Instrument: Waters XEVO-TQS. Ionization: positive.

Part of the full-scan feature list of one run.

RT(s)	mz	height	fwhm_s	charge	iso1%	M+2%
444	653.158	8.3e6	6	-	-	-
444	652.966	8.3e6	3	-	-	-
444	653.478	8.2e6	4	-	-	-
444	652.838	8.0e6	6	-	-	-
444	653.030	7.9e6	4	-	-	-
447	316.317	3.2e7	6	-	-	-
447	316.445	2.8e7	6	-	-	-
447	316.381	2.7e7	6	-	-	-
447	315.933	2.7e7	6	-	-	-
447	315.869	2.4e7	6	-	-	-
447	316.573	2.0e7	5	-	-	-
447	315.677	1.3e7	7	-	-	-
447	316.637	1.2e7	7	-	-	-
447	316.701	8.5e6	7	-	-	-
447	212.261	8.3e6	13	-	-	-
448	316.189	3.9e7	5	-	-	-
448	316.253	3.3e7	5	-	-	-
448	316.061	3.3e7	6	-	-	-
448	316.125	3.1e7	5	-	-	-
448	315.997	2.7e7	6	-	-	-
448	315.805	2.6e7	6	-	-	-
448	316.509	2.5e7	6	-	-	-
448	315.741	2.1e7	6	-	-	-
448	316.765	8.0e6	9	-	-	-
449	490.282	1.3e7	5	-	-	-
449	490.154	1.2e7	5	-	-	-
449	490.090	1.2e7	5	-	-	-
449	490.474	1.1e7	5	-	-	-
449	490.410	1.1e7	5	-	-	-
449	490.026	1.1e7	6	-	-	-
449	490.346	1.1e7	5	-	-	-
449	490.218	9.8e6	5	-	-	-
449	489.962	9.4e6	5	-	-	-
449	489.898	9.4e6	5	-	-	-
449	490.538	9.2e6	5	-	-	-
449	490.602	9.2e6	4	-	-	-
449	489.834	8.3e6	4	-	-	-
451	182.228	1.8e7	43	-	-	-
452	182.484	1.1e7	45	-	-	-
452	696.565	1.0e7	4	-	-	-
452	696.629	9.4e6	5	-	-	-
452	696.245	9.1e6	5	-	-	-
452	696.117	8.7e6	5	-	-	-
453	696.373	1.3e7	4	-	-	-
453	696.309	1.2e7	4	-	-	-
453	696.437	1.1e7	5	-	-	-
453	696.053	9.2e6	4	-	-	-
453	696.181	9.0e6	5	-	-	-
453	696.501	8.9e6	5	-	-	-
454	181.844	1.2e7	46	-	-	-
454	181.716	1.2e7	27	-	-	-
454	181.780	1.0e7	45	-	-	-
455	182.036	1.6e7	40	-	-	-
455	181.908	1.4e7	44	-	-	-
457	182.164	1.9e7	30	-	-	-
457	182.356	1.4e7	30	-	-	-
459	182.100	1.4e7	50	-	-	-
459	182.420	1.3e7	47	-	-	-
460	534.203	1.6e7	4	-	-	-
460	534.331	1.5e7	4	-	-	-
460	181.972	1.4e7	40	-	-	-
460	534.459	1.3e7	5	-	-	-
460	534.139	1.3e7	5	-	-	-
460	534.395	1.3e7	5	-	-	-
460	534.011	1.3e7	5	-	-	-
460	534.075	1.3e7	5	-	-	-
460	534.267	1.2e7	4	-	-	-
460	534.523	1.2e7	4	-	-	-
460	533.883	1.2e7	7	-	-	-
460	533.947	1.1e7	5	-	-	-
460	534.587	9.5e6	5	-	-	-
460	533.819	8.9e6	4	-	-	-
460	534.651	8.5e6	5	-	-	-
461	181.651	8.8e6	46	-	-	-
462	182.292	1.4e7	47	-	-	-
469	577.932	1.1e7	5	-	-	-
469	577.868	9.6e6	4	-	-	-
470	578.508	1.7e7	4	-	-	-
470	578.316	1.5e7	5	-	-	-
470	578.572	1.5e7	5	-	-	-
470	578.124	1.5e7	5	-	-	-
470	578.188	1.4e7	5	-	-	-
470	578.252	1.4e7	5	-	-	-
470	578.444	1.4e7	5	-	-	-
470	577.996	1.3e7	4	-	-	-
470	578.380	1.3e7	6	-	-	-
470	578.060	1.3e7	5	-	-	-
470	578.700	1.2e7	5	-	-	-
470	578.636	1.1e7	5	-	-	-
470	578.764	1.0e7	4	-	-	-
470	578.828	8.5e6	4	-	-	-
473	130.099	1.7e7	21	-	-	-
474	129.907	1.7e7	17	-	-	-
474	129.651	1.3e7	19	-	-	-
475	453.339	9.3e7	7	-	-	-
475	453.147	9.0e7	7	-	-	-
475	453.019	7.7e7	8	-	-	-
475	453.659	6.0e7	7	-	-	-
475	454.299	2.7e7	7	-	-	-
475	454.364	2.7e7	7	-	-	-
